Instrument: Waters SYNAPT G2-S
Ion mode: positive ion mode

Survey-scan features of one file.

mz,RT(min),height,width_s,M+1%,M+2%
833.243,0.39,6.2e2,26,-,-
834.240,0.39,5.8e2,24,-,-
832.241,0.41,6.4e2,19,-,-
686.200,0.43,7.1e2,33,-,-
180.980,0.57,7.0e2,9,-,-
663.453,0.57,7.0e2,5,18,-
159.116,0.61,6.1e2,4,-,-
285.151,0.64,1.2e3,3,-,-
309.167,0.68,4.9e2,7,-,-
685.204,0.69,9.1e2,8,-,-
832.241,0.69,7.7e2,9,-,-
182.190,0.73,2.1e3,4,-,-
169.133,0.73,1.1e3,5,-,-
230.247,0.73,9.5e2,3,-,-
199.180,0.73,6.4e2,5,-,-
261.129,0.73,5.8e2,5,-,-
230.140,0.73,5.4e2,16,-,-
226.180,0.75,1.4e3,3,-,-
124.087,0.75,1.3e3,16,10,-
217.105,0.75,1.3e3,4,-,-
209.153,0.75,7.6e2,4,-,-
143.036,0.75,5.7e2,4,-,-
322.990,0.76,1.3e3,11,-,-
111.091,0.76,7.4e2,10,-,-
242.985,0.76,6.3e2,15,-,-
104.992,0.76,5.8e2,12,-,-
165.113,0.76,5.6e2,11,-,-
241.988,0.78,8.6e2,10,-,-
227.008,0.78,8.4e2,8,-,-
226.011,0.78,7.6e2,11,-,-
338.967,0.78,6.9e2,14,-,-
170.129,0.78,4.9e2,13,-,-
198.976,0.84,5.9e2,8,-,-
752.232,0.93,5.0e2,21,-,-
834.232,0.98,5.5e2,3,35,-
751.231,1.01,1.2e3,26,-,-
760.218,1.05,7.6e2,42,-,-
834.240,1.05,6.6e2,22,-,-
514.533,1.08,4.0e3,24,35,8
486.502,1.08,2.0e3,24,-,-
610.183,1.11,5.3e2,31,-,-
458.471,1.13,3.2e3,27,37,9
171.149,1.13,9.1e2,7,-,-
487.505,1.15,8.6e2,15,-,-
208.169,1.16,8.3e2,152,-,-
326.379,1.18,7.1e2,9,19,-
388.392,1.18,6.0e2,20,37,-
360.362,1.21,4.6e4,22,22,3
268.300,1.21,1.0e3,13,27,-
285.042,1.23,7.1e2,41,-,-
332.331,1.25,1.3e5,23,20,2
240.268,1.25,2.4e3,21,-,-
304.299,1.27,2.4e4,26,20,-
212.237,1.28,5.4e2,13,-,-
550.627,1.30,6.3e2,30,-,-
144.032,1.32,6.6e2,17,-,-
306.306,1.32,5.1e2,31,-,-
284.331,1.33,8.0e3,21,24,-
241.987,1.35,7.7e2,30,16,-
142.035,1.38,2.0e3,149,-,-
685.201,1.38,9.4e2,82,-,-
242.983,1.38,5.9e2,13,-,-
262.980,1.38,5.2e2,23,-,-
348.325,1.41,5.3e2,15,-,-
759.220,1.43,1.0e3,70,-,-
799.246,1.48,5.2e2,22,-,-
834.239,1.50,6.3e2,6,43,-
833.239,1.52,6.9e2,17,-,-
686.201,1.53,6.6e2,9,-,-
182.189,1.62,5.5e2,8,-,-
182.190,1.67,6.7e2,20,-,-
834.236,1.92,5.5e2,28,45,-
111.091,1.99,8.2e2,8,-,-
752.229,1.99,5.7e2,9,-,-
686.197,2.02,7.5e2,55,-,-
760.216,2.24,6.7e2,16,-,-
610.182,2.24,5.1e2,15,-,-
833.238,2.32,6.8e2,11,-,-
751.229,2.37,1.5e3,12,41,16
800.244,2.39,5.4e2,19,58,22
487.503,2.51,5.7e2,20,-,-
751.232,2.54,8.0e2,7,-,-
459.473,2.59,6.4e2,31,-,-
159.007,2.59,5.4e2,40,-,-
262.980,2.77,5.2e2,51,-,-
143.037,2.79,5.9e2,5,-,-
262.979,3.18,5.9e2,20,-,-
242.984,3.20,1.0e3,22,-,-
287.040,3.20,5.3e2,17,-,-
285.041,3.23,1.3e3,28,-,-
286.042,3.26,5.9e2,24,-,-
266.035,3.28,6.4e2,17,-,-
225.009,3.29,3.8e3,31,-,-
101.008,3.29,1.1e3,30,-,-
307.011,3.29,1.0e3,33,-,-
104.992,3.29,6.2e2,58,-,-
398.975,3.29,6.2e2,23,23,-
284.046,3.29,4.9e2,34,-,-
125.025,3.31,1.8e3,74,-,-
126.022,3.31,1.5e3,95,-,-
